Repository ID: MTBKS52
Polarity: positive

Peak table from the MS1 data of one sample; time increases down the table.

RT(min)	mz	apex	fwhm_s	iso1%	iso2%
15.29	690.667	1.6e1	4	-	-
15.29	111.969	1.5e1	4	-	-
15.29	673.636	1.3e1	6	-	-
15.30	602.562	2.6e1	6	-	-
15.30	577.544	2.2e1	6	-	-
15.30	105.955	1.1e1	6	-	-
15.30	839.542	1.0e1	5	-	-
15.31	648.635	3.0e1	4	-	-
15.31	496.483	2.9e1	5	-	-
15.31	553.551	2.6e1	3	-	-
15.31	571.467	1.3e1	5	-	-
15.31	541.559	1.3e1	4	-	-
15.31	485.291	1.7e1	5	-	-
15.31	102.505	1.2e1	6	-	-
15.31	314.897	8.1e0	5	-	-
15.32	145.957	5.5e1	15	-	-
15.32	614.560	2.5e1	5	-	-
15.32	563.522	2.4e1	5	-	-
15.32	605.579	2.2e1	6	-	-
15.32	607.586	1.9e1	4	-	-
15.32	556.562	1.3e1	3	-	-
15.32	124.967	1.3e1	6	-	-
15.32	525.499	1.3e1	5	-	-
15.32	668.595	1.3e1	6	-	-
15.32	454.437	1.2e1	5	-	-
15.33	568.573	3.3e1	6	-	-
15.33	102.131	1.6e1	5	-	-
15.33	131.529	1.4e1	3	-	-
15.34	582.205	3.9e1	3	39	-
15.34	608.603	3.8e1	4	-	-
15.34	593.580	2.9e1	6	-	-
15.34	146.981	2.8e1	9	-	-
15.34	535.509	2.4e1	4	-	-
15.34	605.591	1.6e1	5	-	-
15.35	145.954	4.7e1	5	-	-
15.35	580.573	4.5e1	8	-	-
15.35	522.491	4.3e1	6	-	-
15.35	541.197	3.3e1	8	-	-
15.35	648.648	2.6e1	7	-	-
15.35	583.603	1.6e1	6	-	-
